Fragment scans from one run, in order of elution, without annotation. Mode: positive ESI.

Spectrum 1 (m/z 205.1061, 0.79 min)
188.071; 100
146.059; 44
189.073; 25
144.080; 20
143.072; 19
132.079; 18
115.054; 17
117.056; 16
118.066; 14
142.065; 14

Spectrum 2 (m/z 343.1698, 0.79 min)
163.075; 100
105.034; 31
164.080; 10
201.103; 5
215.142; 5
239.162; 5
283.262; 5
187.995; 5
249.113; 5
146.065; 5

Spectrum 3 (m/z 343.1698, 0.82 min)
163.075; 100
105.034; 41
164.078; 13
106.038; 6
213.164; 4
112.994; 4
228.109; 4
239.027; 4
156.076; 4
314.142; 4

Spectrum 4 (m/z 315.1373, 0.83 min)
149.060; 100
105.033; 19
150.062; 18
108.057; 6
157.082; 6
211.157; 5
237.048; 5
252.072; 5
117.000; 5
148.912; 5

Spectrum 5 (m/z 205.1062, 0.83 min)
188.070; 100
146.059; 35
159.089; 16
115.057; 16
118.061; 14
117.058; 14
189.076; 14
119.069; 12
147.059; 12
132.080; 10

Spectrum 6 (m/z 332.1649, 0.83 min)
149.060; 100
105.033; 20
150.063; 13
297.174; 6
136.058; 5
182.991; 5
197.044; 5
197.007; 4
229.246; 4
140.081; 4

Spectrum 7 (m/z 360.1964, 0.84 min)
163.075; 100
105.033; 29
164.079; 15
106.035; 5
316.848; 3
317.017; 3
337.953; 3
288.949; 2
316.098; 2
358.221; 2

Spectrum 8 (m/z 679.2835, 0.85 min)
365.133; 100
337.103; 76
366.138; 38
338.111; 15
533.422; 8
317.180; 7
291.174; 7
465.062; 7
616.208; 7
311.175; 6

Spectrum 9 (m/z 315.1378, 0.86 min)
149.060; 100
105.033; 24
150.061; 14
285.035; 4
123.007; 4
296.196; 4
313.132; 4
151.066; 3
155.067; 3
277.227; 3

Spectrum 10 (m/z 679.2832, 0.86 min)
365.135; 100
337.105; 60
366.138; 19
338.107; 10
367.131; 6
413.221; 6
258.073; 5
282.964; 5
537.287; 4
145.029; 4

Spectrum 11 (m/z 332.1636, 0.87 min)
149.059; 100
105.033; 26
150.064; 13
185.119; 5
221.107; 4
159.072; 4
179.002; 4
106.036; 3
205.184; 3
148.939; 3

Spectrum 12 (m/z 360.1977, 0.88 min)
163.075; 100
105.033; 37
164.078; 15
106.037; 4
107.036; 4
143.072; 4
132.970; 3
143.024; 3
145.060; 3
188.074; 3

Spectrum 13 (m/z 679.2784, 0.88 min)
365.134; 100
337.105; 63
366.141; 29
338.110; 21
367.136; 9
676.324; 5
389.466; 5
409.128; 5
163.074; 5
206.102; 5

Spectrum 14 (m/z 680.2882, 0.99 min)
365.136; 100
337.103; 63
366.138; 55
338.108; 20
367.134; 18
311.199; 10
364.822; 8
378.467; 8
651.568; 8
393.716; 7

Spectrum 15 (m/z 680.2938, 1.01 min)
365.134; 100
337.106; 99
366.142; 32
339.102; 12
338.105; 11
367.147; 8
337.295; 7
277.979; 6
290.930; 6
633.174; 6

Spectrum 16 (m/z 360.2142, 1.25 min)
163.075; 100
105.034; 23
164.078; 17
106.035; 5
330.085; 3
319.173; 3
277.194; 3
171.079; 2
205.064; 2
229.077; 2

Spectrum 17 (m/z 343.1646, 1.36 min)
163.075; 100
105.034; 48
164.079; 18
79.967; 9
199.064; 7
293.182; 7
117.004; 7
299.174; 6
181.043; 6
186.966; 6

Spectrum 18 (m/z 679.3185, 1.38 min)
365.135; 100
337.100; 52
366.139; 47
338.105; 22
367.134; 11
339.112; 10
651.568; 8
396.082; 7
505.097; 7
676.970; 7

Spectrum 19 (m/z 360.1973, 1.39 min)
163.075; 100
105.033; 55
164.079; 28
106.035; 11
189.123; 6
281.047; 6
165.091; 6
232.081; 6
276.159; 6
335.228; 6

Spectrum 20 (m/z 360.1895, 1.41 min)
163.074; 100
105.034; 57
164.078; 15
165.081; 7
271.028; 7
319.159; 6
230.114; 6
227.152; 6
106.037; 5
263.871; 5

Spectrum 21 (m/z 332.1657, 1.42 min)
149.060; 100
105.034; 23
150.065; 23
173.101; 6
126.029; 6
258.089; 6
187.023; 5
235.063; 5
171.100; 5
304.085; 5

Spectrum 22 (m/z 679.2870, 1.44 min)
365.134; 100
337.104; 42
366.140; 20
338.111; 13
367.142; 8
585.740; 6
432.763; 5
489.437; 5
508.074; 5
165.030; 5

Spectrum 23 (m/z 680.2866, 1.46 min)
365.135; 100
337.105; 52
366.137; 26
338.106; 12
367.141; 5
339.111; 5
266.046; 4
338.169; 4
580.550; 4
221.071; 4

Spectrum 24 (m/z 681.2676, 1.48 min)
365.136; 100
337.105; 53
366.138; 25
338.108; 14
144.947; 5
427.275; 5
513.187; 5
520.024; 5
527.702; 5
678.233; 5

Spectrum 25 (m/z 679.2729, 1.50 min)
365.135; 100
337.103; 42
366.141; 26
338.108; 13
339.109; 11
338.055; 7
361.196; 6
370.001; 6
367.143; 6
483.932; 6

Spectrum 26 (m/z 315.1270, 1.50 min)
149.059; 100
105.033; 28
150.064; 14
157.054; 7
125.062; 6
115.094; 6
106.036; 6
110.102; 6
125.098; 5
173.132; 5

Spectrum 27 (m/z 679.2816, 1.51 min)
365.137; 100
337.103; 81
366.138; 44
338.106; 13
367.134; 11
338.019; 6
106.036; 5
335.213; 5
337.288; 5
110.079; 5

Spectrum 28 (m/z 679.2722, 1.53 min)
365.134; 100
337.104; 41
366.143; 18
338.107; 17
367.140; 16
371.084; 7
655.182; 6
339.135; 6
277.833; 4
331.214; 4

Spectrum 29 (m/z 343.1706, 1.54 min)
163.075; 100
105.034; 41
164.077; 23
106.036; 14
122.906; 6
177.108; 6
141.138; 5
282.135; 5
341.203; 5
165.086; 5

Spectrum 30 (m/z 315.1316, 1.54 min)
149.059; 100
105.034; 25
150.064; 24
207.117; 7
106.039; 7
151.065; 6
171.095; 5
181.083; 5
182.045; 5
269.211; 5

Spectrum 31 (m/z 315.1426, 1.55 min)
149.059; 100
105.033; 27
150.063; 10
295.200; 5
230.032; 4
257.068; 4
112.120; 3
132.977; 3
106.038; 3
123.082; 3

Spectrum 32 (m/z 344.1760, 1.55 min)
163.075; 100
105.034; 21
164.077; 14
106.038; 12
256.084; 6
275.155; 6
144.063; 5
248.978; 5
267.124; 5
171.102; 5

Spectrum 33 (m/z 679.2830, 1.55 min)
365.134; 100
337.104; 60
366.136; 23
338.101; 17
367.135; 15
244.005; 9
502.232; 8
365.027; 8
163.071; 8
638.267; 8

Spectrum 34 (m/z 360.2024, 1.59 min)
163.075; 100
105.034; 28
106.039; 11
164.081; 10
260.070; 6
205.064; 6
250.083; 6
261.136; 6
313.128; 6
162.949; 5

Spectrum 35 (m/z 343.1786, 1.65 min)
163.075; 100
105.034; 56
164.080; 19
106.038; 6
120.061; 6
165.082; 5
229.121; 5
297.214; 5
172.061; 5
245.227; 5

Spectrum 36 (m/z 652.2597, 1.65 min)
337.104; 100
338.106; 19
160.982; 12
338.052; 7
453.522; 7
148.880; 6
495.593; 6
274.091; 6
443.111; 6
466.057; 6

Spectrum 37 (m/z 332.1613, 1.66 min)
149.060; 100
105.034; 20
150.063; 18
299.109; 7
187.121; 5
199.182; 5
229.149; 5
137.058; 4
265.968; 4
181.123; 4

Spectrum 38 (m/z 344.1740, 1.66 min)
163.075; 100
105.033; 43
164.076; 17
185.077; 10
319.071; 7
157.126; 6
171.118; 6
104.932; 6
104.970; 5
181.051; 5

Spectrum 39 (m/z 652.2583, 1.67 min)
337.103; 100
338.109; 36
339.112; 11
365.134; 6
484.978; 5
495.084; 5
609.310; 4
134.041; 4
149.058; 3
543.068; 3

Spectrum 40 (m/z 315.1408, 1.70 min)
149.060; 100
105.034; 15
150.062; 13
313.202; 4
219.130; 4
243.235; 3
246.181; 3
142.049; 3
188.058; 3
245.146; 3

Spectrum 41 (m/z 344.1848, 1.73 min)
163.076; 100
105.033; 28
164.079; 15
185.082; 6
217.148; 4
106.038; 4
176.101; 4
175.147; 4
153.056; 4
84.864; 4

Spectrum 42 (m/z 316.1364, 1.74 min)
149.059; 100
105.034; 30
171.099; 17
150.062; 17
197.127; 6
197.055; 5
123.045; 5
124.871; 5
248.903; 5
271.071; 5

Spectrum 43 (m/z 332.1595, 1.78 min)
149.060; 100
105.033; 28
150.063; 14
137.060; 10
171.101; 9
314.128; 6
185.116; 6
220.209; 5
268.067; 5
287.086; 5

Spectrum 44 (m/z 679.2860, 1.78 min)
365.136; 100
337.105; 56
366.140; 30
338.105; 16
334.097; 3
367.141; 3
408.972; 3
243.107; 3
194.154; 3
341.031; 3

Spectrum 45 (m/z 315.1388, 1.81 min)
149.059; 100
105.034; 31
150.061; 18
101.015; 9
106.041; 7
209.027; 7
293.908; 7
236.094; 7
260.022; 7
108.972; 7

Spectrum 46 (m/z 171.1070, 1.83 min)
141.057; 100
142.056; 62
109.104; 56
169.086; 39
138.046; 34
168.052; 34
125.991; 33
126.032; 33
131.925; 30
157.077; 30

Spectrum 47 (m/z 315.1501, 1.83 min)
149.059; 100
105.033; 31
150.061; 10
106.036; 7
169.090; 5
273.032; 5
148.929; 5
275.077; 4
116.073; 4
151.011; 4

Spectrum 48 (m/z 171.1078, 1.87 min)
169.048; 100
146.060; 36
128.145; 34
137.034; 34
109.066; 33
130.967; 33
141.107; 33
156.066; 33
130.083; 32
141.057; 30

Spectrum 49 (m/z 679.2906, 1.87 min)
365.136; 100
337.104; 77
366.137; 23
367.134; 11
338.104; 9
442.680; 7
339.215; 6
146.063; 6
671.054; 6
184.055; 5

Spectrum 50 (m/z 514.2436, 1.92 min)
365.134; 100
110.069; 14
505.707; 14
366.142; 14
367.139; 14
235.094; 13
226.135; 10
441.196; 10
184.117; 9
308.138; 9

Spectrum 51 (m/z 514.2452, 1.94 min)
365.134; 100
366.138; 26
505.212; 14
129.106; 12
337.110; 12
474.755; 10
201.018; 8
219.027; 8
431.700; 8
233.082; 8

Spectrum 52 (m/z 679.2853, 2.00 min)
365.136; 100
337.102; 66
366.136; 19
338.107; 15
365.076; 6
291.096; 5
367.138; 5
421.201; 5
415.187; 5
231.249; 5

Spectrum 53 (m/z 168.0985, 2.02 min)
149.116; 100
109.028; 34
117.093; 33
131.106; 24
117.118; 20
124.052; 18
139.980; 18
121.052; 18
151.122; 18
153.088; 17

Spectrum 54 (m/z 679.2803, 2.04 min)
365.135; 100
337.107; 51
366.136; 27
338.110; 13
668.779; 8
627.598; 8
222.985; 7
604.785; 7
245.115; 7
676.634; 7

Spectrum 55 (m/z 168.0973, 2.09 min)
149.117; 100
150.119; 13
117.089; 13
131.106; 13
166.150; 13
141.053; 10
146.072; 10
111.045; 10
121.050; 9
129.023; 9

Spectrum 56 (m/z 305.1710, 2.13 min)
137.059; 100
138.063; 26
122.038; 19
199.067; 18
226.106; 15
139.064; 14
119.048; 13
205.097; 13
281.908; 13
114.059; 11

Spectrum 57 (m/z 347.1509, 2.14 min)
185.081; 100
125.059; 32
154.064; 28
153.054; 23
95.016; 15
214.113; 15
110.037; 14
186.081; 12
202.086; 10
287.099; 10

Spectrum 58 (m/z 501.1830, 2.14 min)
285.099; 100
494.063; 89
185.043; 76
418.191; 70
259.098; 68
351.192; 68
498.297; 62
93.046; 59
137.059; 59
257.138; 59

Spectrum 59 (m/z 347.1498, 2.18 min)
185.081; 100
110.037; 24
125.060; 23
154.060; 19
139.038; 16
186.085; 10
153.052; 9
345.208; 7
287.740; 6
330.129; 6

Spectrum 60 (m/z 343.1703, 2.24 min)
163.076; 100
105.033; 89
214.119; 26
327.203; 18
106.036; 14
229.114; 14
197.096; 12
185.082; 12
212.090; 11
164.082; 11

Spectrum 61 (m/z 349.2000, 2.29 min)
172.135; 100
333.292; 100
211.074; 98
294.147; 68
329.161; 68
166.912; 66
115.139; 61
186.132; 61
320.126; 61
133.039; 59

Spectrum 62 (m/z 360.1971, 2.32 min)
163.075; 100
105.033; 41
164.077; 21
152.056; 7
231.161; 5
296.203; 5
243.137; 5
110.069; 5
345.185; 5
245.138; 5

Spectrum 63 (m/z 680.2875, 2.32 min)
365.135; 100
337.105; 76
366.137; 35
338.112; 17
219.861; 7
365.034; 7
249.094; 6
611.424; 6
283.121; 6
333.087; 6

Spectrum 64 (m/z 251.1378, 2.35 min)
159.081; 100
155.114; 97
167.141; 81
239.030; 81
111.116; 78
142.056; 78
220.002; 78
191.108; 75
210.960; 75
193.042; 72

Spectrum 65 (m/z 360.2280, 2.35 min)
163.075; 100
105.033; 37
202.125; 15
231.169; 14
164.079; 11
185.165; 9
342.198; 8
303.194; 6
144.868; 6
201.122; 6

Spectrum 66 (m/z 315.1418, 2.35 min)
149.060; 100
105.031; 25
150.064; 12
274.071; 7
259.901; 6
116.056; 6
173.106; 5
178.088; 5
175.071; 5
111.077; 5

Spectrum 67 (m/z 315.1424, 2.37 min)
149.060; 100
105.033; 31
150.063; 14
220.979; 7
313.198; 6
296.200; 6
184.095; 6
247.133; 6
267.062; 6
285.129; 6

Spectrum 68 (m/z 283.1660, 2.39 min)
281.137; 100
259.029; 55
265.139; 41
163.071; 36
245.227; 32
135.115; 27
247.135; 26
259.079; 26
172.059; 25
204.066; 24

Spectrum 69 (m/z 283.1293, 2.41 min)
281.138; 100
172.062; 35
265.143; 30
147.117; 26
163.076; 25
226.057; 20
225.107; 20
154.134; 17
243.235; 17
259.027; 17

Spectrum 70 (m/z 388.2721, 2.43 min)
371.227; 100
177.110; 43
133.085; 40
372.232; 36
207.141; 13
255.051; 11
206.065; 10
149.029; 10
171.108; 10
265.100; 9

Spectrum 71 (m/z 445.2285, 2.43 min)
265.143; 100
266.151; 24
247.135; 22
233.082; 13
328.185; 11
213.164; 10
105.070; 10
145.049; 10
167.085; 10
289.105; 10

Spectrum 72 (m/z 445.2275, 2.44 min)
265.144; 100
247.134; 21
266.148; 11
217.121; 9
147.081; 8
213.159; 8
371.211; 8
193.085; 7
233.082; 7
333.164; 7

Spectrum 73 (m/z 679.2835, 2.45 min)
365.135; 100
337.103; 49
366.138; 23
338.102; 11
367.136; 10
351.132; 6
520.161; 6
553.268; 6
184.119; 5
545.950; 5

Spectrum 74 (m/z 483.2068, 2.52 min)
315.123; 100
481.263; 95
137.060; 86
309.133; 74
259.888; 53
395.204; 50
251.084; 48
194.057; 47
232.060; 45
258.140; 45

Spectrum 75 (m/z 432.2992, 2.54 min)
415.254; 100
416.263; 27
177.112; 24
133.085; 14
221.139; 14
303.081; 14
327.199; 14
371.228; 13
134.089; 8
338.121; 8

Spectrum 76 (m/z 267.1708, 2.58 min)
249.111; 100
250.118; 58
115.054; 27
231.119; 23
167.105; 20
228.070; 19
265.148; 19
116.063; 18
247.026; 17
175.074; 16

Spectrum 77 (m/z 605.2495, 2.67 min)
365.137; 100
603.206; 51
602.200; 40
265.141; 39
602.716; 32
251.120; 30
250.115; 28
337.102; 28
267.123; 26
366.140; 26

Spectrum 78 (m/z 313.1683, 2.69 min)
149.060; 100
120.080; 26
105.033; 23
311.185; 15
150.063; 12
279.139; 12
280.142; 10
311.244; 10
297.145; 9
191.077; 8

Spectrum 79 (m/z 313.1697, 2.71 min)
149.059; 100
105.034; 32
120.080; 32
103.051; 14
294.195; 10
295.123; 9
305.091; 9
213.129; 9
235.096; 9
151.039; 8

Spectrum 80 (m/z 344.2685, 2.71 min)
163.076; 100
105.034; 53
185.164; 31
164.078; 21
213.158; 20
181.052; 18
106.044; 12
209.116; 11
248.793; 9
182.053; 7

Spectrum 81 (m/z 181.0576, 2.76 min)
121.102; 100
153.058; 80
95.049; 56
123.076; 45
142.023; 42
97.971; 39
151.072; 39
169.077; 38
109.068; 35
120.079; 35

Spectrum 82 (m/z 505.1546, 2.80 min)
181.050; 100
502.122; 100
105.038; 74
213.181; 51
209.159; 48
245.137; 36
469.510; 36
133.101; 34
433.090; 34
130.068; 33

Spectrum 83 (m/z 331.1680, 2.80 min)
149.059; 100
105.035; 13
151.074; 13
285.115; 13
281.115; 11
255.100; 11
313.142; 10
159.077; 10
189.094; 10
150.063; 9

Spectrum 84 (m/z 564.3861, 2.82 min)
547.330; 100
365.129; 30
548.329; 24
503.300; 24
133.087; 22
177.114; 18
415.249; 17
337.110; 16
265.136; 16
323.143; 15

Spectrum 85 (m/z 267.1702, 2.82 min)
249.112; 100
115.055; 30
250.122; 26
265.142; 26
129.065; 18
235.097; 17
165.119; 16
175.150; 15
104.007; 14
141.069; 14

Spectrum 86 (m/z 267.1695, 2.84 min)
249.113; 100
265.141; 52
250.116; 43
187.077; 34
99.045; 32
219.101; 29
160.051; 27
129.070; 26
119.085; 19
265.100; 19

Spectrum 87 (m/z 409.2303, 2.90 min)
247.085; 100
248.089; 18
265.094; 17
113.027; 16
175.066; 16
131.038; 13
201.080; 13
363.205; 13
215.137; 11
157.054; 11

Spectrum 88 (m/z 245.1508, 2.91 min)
125.096; 100
171.101; 68
189.111; 62
219.090; 35
227.131; 25
191.097; 17
126.099; 17
111.081; 16
143.108; 15
153.092; 15

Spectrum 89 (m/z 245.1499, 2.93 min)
125.096; 100
171.101; 98
189.112; 51
227.128; 38
243.072; 37
143.109; 26
97.101; 25
201.081; 25
153.129; 20
209.119; 20

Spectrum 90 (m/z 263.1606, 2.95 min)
227.128; 100
245.137; 98
171.102; 71
189.113; 53
209.154; 26
228.130; 25
125.096; 21
126.099; 18
107.084; 14
247.138; 11

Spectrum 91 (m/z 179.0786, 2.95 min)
163.133; 100
147.044; 93
107.070; 73
161.060; 20
117.032; 14
123.042; 14
146.040; 13
134.069; 10
134.950; 9
145.053; 9

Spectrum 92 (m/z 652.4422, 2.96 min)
337.105; 100
635.380; 31
338.109; 22
393.188; 21
221.137; 19
590.282; 15
309.126; 14
285.123; 14
129.106; 12
209.144; 12

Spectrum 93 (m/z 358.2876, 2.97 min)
163.075; 100
105.033; 61
199.181; 56
227.173; 42
228.178; 24
286.140; 15
200.179; 13
352.214; 10
164.086; 10
165.099; 10

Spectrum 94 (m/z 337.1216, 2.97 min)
166.090; 100
133.086; 92
192.023; 55
221.142; 55
144.082; 51
301.203; 51
322.829; 51
241.100; 49
111.053; 47
113.040; 47

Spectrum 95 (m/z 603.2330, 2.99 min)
365.139; 100
337.098; 80
209.049; 78
166.089; 62
291.120; 59
403.162; 49
145.062; 48
265.103; 48
180.089; 42
94.051; 39

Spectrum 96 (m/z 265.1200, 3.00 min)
205.085; 100
173.059; 60
190.063; 38
206.089; 27
217.086; 26
203.069; 22
249.151; 17
145.063; 17
209.117; 15
235.095; 14

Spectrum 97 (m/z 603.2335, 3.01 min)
415.162; 100
227.059; 68
209.048; 30
416.167; 30
245.068; 26
265.109; 17
205.086; 16
331.114; 14
263.076; 12
417.165; 11

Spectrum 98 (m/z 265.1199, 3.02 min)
205.086; 100
173.061; 57
190.063; 41
217.085; 31
203.070; 28
115.055; 24
145.064; 20
128.063; 12
206.087; 10
235.095; 10

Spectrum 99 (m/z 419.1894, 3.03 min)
205.086; 100
217.085; 55
235.096; 48
330.108; 35
401.163; 30
383.149; 30
265.107; 30
145.065; 28
173.059; 27
167.071; 24

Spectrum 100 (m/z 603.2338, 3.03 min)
415.164; 100
245.068; 50
227.059; 48
416.167; 35
209.048; 31
263.079; 21
235.095; 11
365.144; 11
228.062; 8
417.173; 7

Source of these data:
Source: Homo sapiens
Instrument: maXis
This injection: material: skin swab
Project: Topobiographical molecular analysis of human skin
